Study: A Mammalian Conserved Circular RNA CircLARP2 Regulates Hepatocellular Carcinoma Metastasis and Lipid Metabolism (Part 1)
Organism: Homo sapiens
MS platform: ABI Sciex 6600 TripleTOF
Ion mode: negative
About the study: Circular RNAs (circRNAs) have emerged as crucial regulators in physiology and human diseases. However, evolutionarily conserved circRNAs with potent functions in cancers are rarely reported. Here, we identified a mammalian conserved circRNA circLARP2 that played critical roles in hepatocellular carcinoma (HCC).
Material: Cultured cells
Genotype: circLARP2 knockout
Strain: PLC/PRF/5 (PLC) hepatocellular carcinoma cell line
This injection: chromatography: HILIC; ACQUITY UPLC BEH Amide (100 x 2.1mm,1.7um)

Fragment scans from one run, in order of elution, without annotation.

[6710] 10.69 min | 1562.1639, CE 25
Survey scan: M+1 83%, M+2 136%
S (>50%) | 281.2493
M (10-50%) | 770.5748	716.5637	775.5513	267.2341	776.5573	283.2656
W (<10%) | 282.2528	355.2655	253.2183	356.2687	255.2343	152.9952	329.2490	774.5468	715.5771	301.8735	466.3350

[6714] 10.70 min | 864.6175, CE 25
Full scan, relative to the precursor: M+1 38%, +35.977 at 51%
S (>50%) | 804.6003	329.2498	255.2335	331.2658
M (10-50%) | 281.2491	283.2658	241.0129	282.2526	152.9957	419.2584	285.2601	355.2646	78.9581	492.3474	284.2696	420.2649	582.3171	777.5504

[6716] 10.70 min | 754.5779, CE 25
S (>50%) | 305.2496
M (10-50%) | 279.2340	754.5740	281.2493	293.2492
W (<10%) | 466.3325	295.2646	448.3230	267.2342	301.9510

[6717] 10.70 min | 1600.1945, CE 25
S (>50%) | 281.2494	305.2498	770.5748	754.5821
M (10-50%) | 727.5322	255.2339	780.5928	445.2728	814.5741	1464.4282
W (<10%) | 309.2796	283.2660	771.5677	217.1315	757.6484	997.5144	548.8647	205.0664

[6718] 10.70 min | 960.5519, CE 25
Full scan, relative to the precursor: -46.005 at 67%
S (>50%) | 174.9557
M (10-50%) | 146.9606
W (<10%) | 841.0886	403.1389	295.0406

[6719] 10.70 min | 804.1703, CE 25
S (>50%) | 281.2495
M (10-50%) | 255.2336	744.5580
W (<10%) | 253.2182	480.3123	283.2656	168.0427

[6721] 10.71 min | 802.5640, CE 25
S (>50%) | 267.2338	742.5826	281.2494
M (10-50%) | 253.2182	279.2336	327.2346	492.3488
W (<10%) | 701.5190	283.2719	152.9956	255.2337	419.2587	168.0430	78.9582	474.3389	283.2386	282.2527	329.2515

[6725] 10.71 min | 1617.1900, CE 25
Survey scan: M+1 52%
S (>50%) | 281.2495
M (10-50%) | 770.5734	771.5768	282.2528
W (<10%) | 506.3279

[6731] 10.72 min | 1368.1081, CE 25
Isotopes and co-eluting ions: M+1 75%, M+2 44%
S (>50%) | 281.2495	770.5729
W (<10%) | 506.3282	561.4176	106.9247	193.1770

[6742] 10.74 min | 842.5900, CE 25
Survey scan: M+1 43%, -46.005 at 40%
S (>50%) | 305.2495	782.5901	306.2529	355.2649	293.2493	281.2498
M (10-50%) | 307.2569	774.5490	269.2505
W (<10%) | 279.2349	319.2646	255.2347	301.9453	436.2870	492.3489	781.6005	277.2195	493.3525

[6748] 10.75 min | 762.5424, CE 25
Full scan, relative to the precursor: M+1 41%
S (>50%) | 329.2497
M (10-50%) | 762.5472	253.2179	255.2338	450.3014	702.5459
W (<10%) | 285.2600	327.2343	432.2890	241.2181	357.2806	140.0111	452.3147

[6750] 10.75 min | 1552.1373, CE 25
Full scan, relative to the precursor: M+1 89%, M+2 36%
S (>50%) | 305.2496	281.2496	766.5430
M (10-50%) | 269.2502	255.2338	303.2343	732.5563	744.5568
W (<10%) | 283.2657	478.2947	301.8999	140.0122	327.2348	792.5582	480.3109	328.2401	331.2659	1119.6157

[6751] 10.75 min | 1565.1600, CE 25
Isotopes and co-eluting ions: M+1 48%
S (>50%) | 281.2497
M (10-50%) | 745.5637	744.5555	255.2330	282.2530	213.7440	253.2177	256.2389	283.2654
W (<10%) | 301.9424	692.2262	824.8631	128.6275	720.4991	190.2202	718.5514	112.2949	152.9958

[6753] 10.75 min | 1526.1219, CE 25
S (>50%) | 305.2492
M (10-50%) | 766.5455	281.2487	740.5275	255.2343	283.2657	303.2340	277.2184
W (<10%) | 1303.5828	1452.0803	711.1389	83.9305	161.7960	90.0501

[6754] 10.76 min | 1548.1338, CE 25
S (>50%) | 283.2650	701.5157	329.2504	281.2488	788.5444	419.2596	152.9952
M (10-50%) | 762.5457	78.9583	702.5421	437.2679	279.2330	728.5533	301.9731	303.2325	355.2662	311.2719	171.6862

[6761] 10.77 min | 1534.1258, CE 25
S (>50%) | 329.2501	748.5322	301.2183
M (10-50%) | 355.2655	436.2853	285.2596	774.5488	464.3187
W (<10%) | 257.2279	418.2746	303.2348	301.9465	311.2759	281.2502	231.2125	749.5278	78.9582	140.0124

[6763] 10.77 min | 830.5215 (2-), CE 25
S (>50%) | 281.2495	770.5737
M (10-50%) | 771.5769	279.2339	282.2528
W (<10%) | 307.2651	255.2342	506.3267	283.2653	253.2183

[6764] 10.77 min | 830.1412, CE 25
S (>50%) | 281.2495
M (10-50%) | 770.5730	279.2334
W (<10%) | 307.2648	255.2341	506.3286	283.2652	253.2166	168.0424

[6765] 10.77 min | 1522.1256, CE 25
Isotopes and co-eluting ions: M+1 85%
S (>50%) | 303.2341	736.5326
M (10-50%) | 329.2497	355.2652	774.5525	450.3033	291.2333
W (<10%) | 748.5250	301.8766	816.9965	436.2856	301.2181	551.6801	572.6140	148.3713	155.0076	255.2325	274.5112

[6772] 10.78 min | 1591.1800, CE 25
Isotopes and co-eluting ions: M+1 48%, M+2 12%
S (>50%) | 281.2496
M (10-50%) | 770.5727	282.2528	744.5608	771.5763	255.2338	745.5636	279.2338
W (<10%) | 253.2189	256.2370	283.2654	280.2376	307.2662	506.3248	168.0428	308.2701	254.2211	480.3185

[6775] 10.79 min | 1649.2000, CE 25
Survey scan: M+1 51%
S (>50%) | 889.5803	281.2491	327.2336
M (10-50%) | 803.5868	770.5789	802.5814	771.5753	307.2662	282.2531	863.5646	279.2332	328.2383	419.2568	241.0122	283.2681	581.3116	1375.6626	255.2335

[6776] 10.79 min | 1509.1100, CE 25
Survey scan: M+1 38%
S (>50%) | 329.2498	749.5378	748.5272
M (10-50%) | 330.2542	301.2185	436.2842	285.2604	255.2333	303.2338	302.2246
W (<10%) | 286.2619	310.0574	747.6974	217.8285	406.8882	437.2844	604.7837	236.3379

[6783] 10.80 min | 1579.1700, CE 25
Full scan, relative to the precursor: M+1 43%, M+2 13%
S (>50%) | 281.2499	269.2498
M (10-50%) | 255.2331	733.5638	770.5732	771.5778	732.5590	279.2332	282.2518	283.2644	270.2517	305.2497	256.2371
W (<10%) | 744.5602	303.2350	759.5717	767.5448	168.0426

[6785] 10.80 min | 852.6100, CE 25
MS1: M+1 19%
S (>50%) | 329.2498	792.5938	303.2328
M (10-50%) | 480.3479
W (<10%) | 281.2488	327.2337	78.9578	427.3940	453.3507	401.0353	303.2636	632.3371	159.1989

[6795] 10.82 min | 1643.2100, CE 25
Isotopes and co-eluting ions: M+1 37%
S (>50%) | 281.2492	279.2336
M (10-50%) | 797.5843	307.2651	771.5812	770.5810	796.5923	282.2526	308.2680	280.2366
W (<10%) | 309.2804	283.2629	1525.0247	232.0982	242.8551

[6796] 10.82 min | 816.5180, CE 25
S (>50%) | 329.2494	327.2338	756.5753	281.2493	309.2806	748.5302
M (10-50%) | 267.2340	306.2533	305.2497	283.2408	307.2573	436.2868	285.2604	729.5293	152.9957	279.2344
W (<10%) | 301.2193	506.3298

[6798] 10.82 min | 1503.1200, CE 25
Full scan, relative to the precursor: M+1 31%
S (>50%) | 281.2497	255.2337
M (10-50%) | 716.5264	717.5294	282.2524	256.2366
W (<10%) | 255.2623	140.0120	452.2771	227.2030	301.9611	75.8069	506.7744	88.3108	103.5625

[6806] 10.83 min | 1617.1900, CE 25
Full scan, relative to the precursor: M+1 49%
S (>50%) | 281.2494	771.5785	279.2340	770.5740
M (10-50%) | 282.2520	283.2662	255.2336	307.2644	280.2368
W (<10%) | 796.5916	797.5928	744.5582	253.2180	745.5608	770.7208	168.0429	308.2697	506.3305

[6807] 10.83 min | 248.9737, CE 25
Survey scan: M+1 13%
S (>50%) | 248.9738

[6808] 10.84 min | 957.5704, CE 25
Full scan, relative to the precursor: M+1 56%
S (>50%) | 889.5851
M (10-50%) | 307.2660	241.0125	283.2654	419.2593
W (<10%) | 581.3124	152.9954	223.0018	280.1610	654.7086	835.6755	191.1041	203.1937	889.4337

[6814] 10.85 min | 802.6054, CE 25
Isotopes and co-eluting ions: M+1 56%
S (>50%) | 327.2340	267.2339	742.5770	281.2496
M (10-50%) | 283.2414	492.3475	253.2179	279.2334	474.3362	356.2683
W (<10%) | 229.1971	419.2585	293.2507	701.5159	152.9954	355.2648	78.9581	255.2340

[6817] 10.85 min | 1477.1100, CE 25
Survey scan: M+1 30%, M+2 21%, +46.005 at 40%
S (>50%) | 281.2495
M (10-50%) | 255.2336	716.5283	717.5292	282.2530	256.2366
W (<10%) | 452.2799	140.0118	255.2623	690.5132	196.0386	253.2173

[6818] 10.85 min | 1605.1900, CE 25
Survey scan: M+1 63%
S (>50%) | 281.2495
M (10-50%) | 269.2501	770.5750	759.5807	758.5760	771.5701	279.2347	282.2525	270.2527
W (<10%) | 307.2621	796.5930	280.2358	255.2330	1192.3203	1082.0699	103.5388	82.8267	165.1449

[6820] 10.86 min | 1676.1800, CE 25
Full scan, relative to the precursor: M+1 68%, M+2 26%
S (>50%) | 890.5884	889.5836
M (10-50%) | 307.2672	283.2653	241.0131	152.9955	308.2687	419.2565
W (<10%) | 284.2678	581.3086	217.8067	301.8694	112.5473	100.2407	116.7726

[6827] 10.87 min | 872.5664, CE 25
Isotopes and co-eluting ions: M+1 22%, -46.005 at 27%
S (>50%) | 112.9848
M (10-50%) | 281.2491
W (<10%) | 301.9046	289.7075	405.0261	273.2017	383.2987

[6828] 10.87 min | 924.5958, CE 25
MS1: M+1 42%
S (>50%) | 112.9850
W (<10%) | 315.7291	447.3209	514.8793	289.9711	291.3021

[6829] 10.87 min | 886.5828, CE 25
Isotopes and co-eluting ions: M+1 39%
S (>50%) | 112.9850
W (<10%) | 515.4658	96.7727

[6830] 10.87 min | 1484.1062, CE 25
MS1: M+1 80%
S (>50%) | 281.2494	305.2495
M (10-50%) | 716.5268	255.2335	724.5343	279.2347	303.2351
W (<10%) | 283.2665	766.5475	436.2837	281.2821	282.2525	717.5288	253.2195	1210.5247	890.4832	193.7675	86.9784

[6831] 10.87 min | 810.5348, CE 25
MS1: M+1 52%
S (>50%) | 281.2495
M (10-50%) | 742.5413	810.5278
W (<10%) | 303.2339	283.2641	478.2971	546.2850	419.2612	152.9948	677.3601	750.5517	699.6144	178.9488	574.1822

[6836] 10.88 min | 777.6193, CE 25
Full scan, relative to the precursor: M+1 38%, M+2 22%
S (>50%) | 717.5930
M (10-50%) | 168.0428	267.2339	268.2373
W (<10%) | 253.2179	78.9582	254.2215	255.2345	283.2656	690.5225

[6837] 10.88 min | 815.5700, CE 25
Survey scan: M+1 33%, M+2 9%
S (>50%) | 728.5341	305.2495	755.5815	306.2533	152.9956	283.2651
M (10-50%) | 284.2684	78.9582	419.2579	815.5623	309.2811	279.2334	420.2600	307.2628	310.2845	446.2761	280.2373	308.2693

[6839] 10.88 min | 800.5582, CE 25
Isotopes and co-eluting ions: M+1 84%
S (>50%) | 355.2657
M (10-50%) | 293.2502	281.2498	800.5624	279.2339	311.2753	740.5623	462.3010
W (<10%) | 444.2903	255.2337	267.2323	716.5226	140.0113	196.0367	741.6006	257.2297	464.3204	247.7885

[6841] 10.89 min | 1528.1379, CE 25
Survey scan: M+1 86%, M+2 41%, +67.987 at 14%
S (>50%) | 281.2495
M (10-50%) | 716.5269	255.2335	742.5421
W (<10%) | 253.2177	283.2637	452.2821

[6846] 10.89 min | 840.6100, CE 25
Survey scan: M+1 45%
S (>50%) | 331.2655
M (10-50%) | 780.5930	305.2496
W (<10%) | 466.3313	306.2533	152.9952	753.5496	335.2970	281.2494	307.2558	492.3449	448.3201	78.9579

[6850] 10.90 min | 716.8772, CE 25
S (>50%) | 281.2495
M (10-50%) | 255.2337	253.2180	282.2529
W (<10%) | 452.2797	283.2657	256.2368	140.0114	196.0378

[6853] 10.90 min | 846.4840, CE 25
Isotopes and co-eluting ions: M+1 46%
S (>50%) | 846.4834
M (10-50%) | 281.2496	536.2301	562.2506	298.0007	411.2086	255.2331
W (<10%) | 303.2333	385.1925	196.0380	279.9928	534.2166	126.0458

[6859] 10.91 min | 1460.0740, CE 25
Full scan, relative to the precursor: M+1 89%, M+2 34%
S (>50%) | 281.2495
M (10-50%) | 742.5428	716.5260	255.2337
W (<10%) | 253.2178	478.2968

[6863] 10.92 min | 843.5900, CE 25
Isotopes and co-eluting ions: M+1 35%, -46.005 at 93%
S (>50%) | 783.5778	291.2343	305.2508
M (10-50%) | 292.2374	306.2534	301.9034	283.2654	332.2704	269.2508	284.2691	254.0230	509.3386	255.1451

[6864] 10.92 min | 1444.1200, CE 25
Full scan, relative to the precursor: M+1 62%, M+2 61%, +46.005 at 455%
S (>50%) | 281.2495	716.5258
M (10-50%) | 255.2332	253.2181	305.2507
W (<10%) | 282.2518	306.2537	294.8844	400.7573	148.1627	627.6353	338.0548	452.2835	587.3878	402.3831	227.8652

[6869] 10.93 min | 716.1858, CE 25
S (>50%) | 281.2495
M (10-50%) | 255.2337	253.2179
W (<10%) | 283.2651	452.2791	140.0112

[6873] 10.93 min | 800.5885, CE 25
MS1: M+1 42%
S (>50%) | 293.2496
M (10-50%) | 355.2658	740.5637	281.2494	279.2350
W (<10%) | 464.3172	716.5232	462.3009	267.2352	255.2330	446.3074	283.2629	455.7423	419.6591	311.2758	424.9750

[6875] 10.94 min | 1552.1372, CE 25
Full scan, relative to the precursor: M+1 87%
S (>50%) | 303.2340	766.5426
M (10-50%) | 283.2651
W (<10%) | 480.3106	281.2494	259.2442	140.0115	78.9582	196.0389	283.2298	301.9010

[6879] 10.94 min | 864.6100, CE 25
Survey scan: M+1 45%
S (>50%) | 357.2811	804.5949	327.2344
M (10-50%) | 283.2436	494.3646	464.3159	331.2654
W (<10%) | 476.3565	229.1967	446.3057	281.2495	329.2486

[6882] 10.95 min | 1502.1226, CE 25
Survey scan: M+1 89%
S (>50%) | 281.2495
M (10-50%) | 716.5266	255.2336	253.2181
W (<10%) | 742.5435	283.2655	452.2780	140.0112	282.2533	196.0378

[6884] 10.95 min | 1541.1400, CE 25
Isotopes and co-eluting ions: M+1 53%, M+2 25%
S (>50%) | 303.2340
M (10-50%) | 283.2650	766.5399	767.5488	304.2377
W (<10%) | 284.2694	281.2496	480.3117	259.2430	140.0109	282.2548	481.3159	78.9581	1436.4263	285.2254	138.9287	1539.5336	723.5989

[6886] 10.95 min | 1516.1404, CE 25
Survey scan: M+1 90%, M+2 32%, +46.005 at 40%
S (>50%) | 281.2494
M (10-50%) | 742.5427
W (<10%) | 478.2968	253.2192	140.0112	282.2557	303.2321

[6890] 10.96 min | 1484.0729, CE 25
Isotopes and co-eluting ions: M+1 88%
S (>50%) | 303.2339	281.2495
M (10-50%) | 766.5422	283.2652	716.5262	255.2337	253.2178	480.3112
W (<10%) | 259.2440	140.0112	196.0377	452.2821	78.9582	282.2531

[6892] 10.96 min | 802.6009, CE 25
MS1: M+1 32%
S (>50%) | 279.2338	742.5768	267.2337
M (10-50%) | 281.2499	293.2496	253.2182	355.2652	297.2801	327.2355	152.9957	715.5294	255.2336	433.2745
W (<10%) | 283.2668	492.3493	294.2549	701.5173	307.2650

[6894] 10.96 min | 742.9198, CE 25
S (>50%) | 281.2495
M (10-50%) | 282.2529
W (<10%) | 478.2971	140.0114

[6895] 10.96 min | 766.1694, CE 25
S (>50%) | 303.2339
M (10-50%) | 283.2653
W (<10%) | 480.3112	259.2434	140.0114	196.0382
